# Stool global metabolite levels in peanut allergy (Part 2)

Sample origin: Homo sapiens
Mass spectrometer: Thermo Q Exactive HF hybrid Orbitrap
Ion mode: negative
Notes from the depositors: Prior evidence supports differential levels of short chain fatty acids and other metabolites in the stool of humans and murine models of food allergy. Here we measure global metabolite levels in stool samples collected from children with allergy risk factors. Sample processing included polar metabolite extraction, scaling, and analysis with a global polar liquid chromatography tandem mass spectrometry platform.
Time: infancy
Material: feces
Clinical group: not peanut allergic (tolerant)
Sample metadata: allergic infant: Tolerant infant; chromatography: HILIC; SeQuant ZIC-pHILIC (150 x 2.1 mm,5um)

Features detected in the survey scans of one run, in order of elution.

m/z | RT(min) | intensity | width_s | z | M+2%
253.117 | 3.12 | 1.1e5 | 20 | - | -
187.134 | 3.12 | 8.7e4 | 13 | - | -
491.195 | 3.12 | 8.5e4 | 6 | - | -
376.224 | 3.12 | 8.2e4 | 14 | - | -
521.347 | 3.12 | 8.1e4 | 27 | - | -
335.151 | 3.12 | 6.6e4 | 23 | - | -
300.650 | 3.12 | 6.2e4 | 10 | - | -
459.275 | 3.12 | 5.5e4 | 17 | - | -
284.651 | 3.12 | 5.3e4 | 14 | - | -
276.139 | 3.12 | 5.1e4 | 22 | - | -
355.249 | 3.12 | 5.1e4 | 14 | - | -
301.658 | 3.12 | 4.2e4 | 16 | - | -
270.622 | 3.15 | 1.3e5 | 19 | - | -
285.182 | 3.15 | 9.3e4 | 18 | - | -
246.110 | 3.15 | 7.6e4 | 22 | - | -
381.265 | 3.15 | 7.4e4 | 12 | - | -
116.071 | 3.15 | 7.3e4 | 30 | - | -
199.134 | 3.15 | 6.9e4 | 19 | - | -
275.131 | 3.15 | 6.4e4 | 12 | - | -
336.662 | 3.15 | 5.2e4 | 17 | - | -
223.089 | 3.15 | 4.8e4 | 13 | - | -
584.357 | 3.15 | 4.1e4 | 15 | - | -
201.113 | 3.15 | 4.1e4 | 10 | - | -
214.102 | 3.18 | 1.4e5 | 15 | - | -
143.071 | 3.18 | 7.7e4 | 21 | - | -
519.333 | 3.18 | 4.9e4 | 24 | - | -
457.190 | 3.18 | 4.7e4 | 10 | - | -
427.215 | 3.20 | 2.8e5 | 17 | 1 | -
187.088 | 3.20 | 2.5e5 | 19 | - | -
245.936 | 3.20 | 1.6e5 | 14 | - | -
185.111 | 3.20 | 1.6e5 | 11 | - | -
249.133 | 3.20 | 1.5e5 | 15 | - | -
587.288 | 3.20 | 1.5e5 | 20 | - | -
273.144 | 3.20 | 1.4e5 | 17 | - | -
175.079 | 3.20 | 1.3e5 | 11 | - | -
445.296 | 3.20 | 1.2e5 | 20 | - | -
273.596 | 3.20 | 1.1e5 | 16 | - | -
155.107 | 3.20 | 9.1e4 | 10 | - | -
228.091 | 3.20 | 7.9e4 | 19 | - | -
280.133 | 3.20 | 7.8e4 | 17 | - | -
433.332 | 3.20 | 7.3e4 | 15 | - | -
205.070 | 3.20 | 5.6e4 | 12 | - | -
525.380 | 3.20 | 4.7e4 | 14 | - | -
556.325 | 3.22 | 2.7e5 | 21 | 1 | -
245.568 | 3.22 | 2.6e5 | 14 | - | -
342.240 | 3.22 | 1.7e5 | 13 | - | -
165.040 | 3.22 | 1.4e5 | 15 | - | -
387.185 | 3.22 | 1.3e5 | 15 | - | -
223.181 | 3.22 | 1.1e5 | 17 | - | -
144.975 | 3.22 | 1.0e5 | 14 | - | -
368.190 | 3.22 | 9.4e4 | 18 | - | -
448.315 | 3.22 | 9.0e4 | 19 | - | -
165.091 | 3.22 | 8.0e4 | 10 | - | -
375.184 | 3.22 | 7.8e4 | 15 | - | -
221.082 | 3.22 | 6.6e4 | 8 | - | -
228.625 | 3.22 | 5.4e4 | 12 | - | -
559.259 | 3.22 | 4.6e4 | 14 | - | -
264.129 | 3.25 | 1.6e5 | 14 | - | -
287.132 | 3.25 | 1.3e5 | 12 | - | -
395.244 | 3.25 | 1.2e5 | 19 | - | -
304.618 | 3.25 | 1.2e5 | 28 | - | -
152.071 | 3.25 | 8.6e4 | 10 | - | -
344.659 | 3.25 | 8.3e4 | 19 | - | -
331.249 | 3.25 | 8.2e4 | 19 | - | -
220.134 | 3.25 | 7.8e4 | 14 | - | -
231.086 | 3.25 | 5.9e4 | 13 | - | -
421.186 | 3.25 | 5.2e4 | 10 | - | -
233.037 | 3.25 | 5.1e4 | 10 | - | -
415.180 | 3.25 | 5.0e4 | 21 | - | -
403.270 | 3.25 | 4.6e4 | 9 | - | -
288.609 | 3.25 | 4.0e4 | 8 | - | -
252.572 | 3.28 | 1.9e5 | 14 | - | -
198.070 | 3.28 | 1.1e5 | 8 | - | -
227.108 | 3.28 | 9.9e4 | 10 | - | -
161.072 | 3.28 | 9.5e4 | 14 | - | -
449.291 | 3.28 | 9.1e4 | 20 | - | -
227.176 | 3.28 | 8.8e4 | 8 | - | -
551.323 | 3.28 | 7.9e4 | 13 | - | -
114.935 | 3.28 | 7.7e4 | 42 | - | -
286.604 | 3.28 | 7.5e4 | 22 | - | -
468.214 | 3.28 | 7.3e4 | 12 | - | -
479.337 | 3.28 | 6.9e4 | 14 | - | -
533.310 | 3.28 | 6.3e4 | 12 | - | -
271.192 | 3.28 | 6.1e4 | 10 | - | -
182.009 | 3.28 | 5.7e4 | 10 | - | -
435.166 | 3.28 | 4.7e4 | 8 | - | -
435.275 | 3.28 | 4.6e4 | 23 | - | -
263.207 | 3.28 | 4.2e4 | 10 | - | -
447.311 | 3.32 | 3.0e5 | 24 | - | -
247.117 | 3.32 | 2.7e5 | 27 | 2 | -
237.113 | 3.32 | 2.6e5 | 14 | - | -
539.358 | 3.32 | 1.6e5 | 12 | 1 | -
537.343 | 3.32 | 1.4e5 | 39 | 1 | -
359.197 | 3.32 | 1.3e5 | 12 | - | -
152.071 | 3.32 | 1.2e5 | 30 | - | -
317.187 | 3.32 | 1.2e5 | 13 | - | -
344.190 | 3.32 | 1.2e5 | 15 | - | -
241.144 | 3.32 | 1.0e5 | 10 | - | -
497.348 | 3.32 | 9.9e4 | 16 | - | -
260.054 | 3.32 | 9.7e4 | 12 | - | -
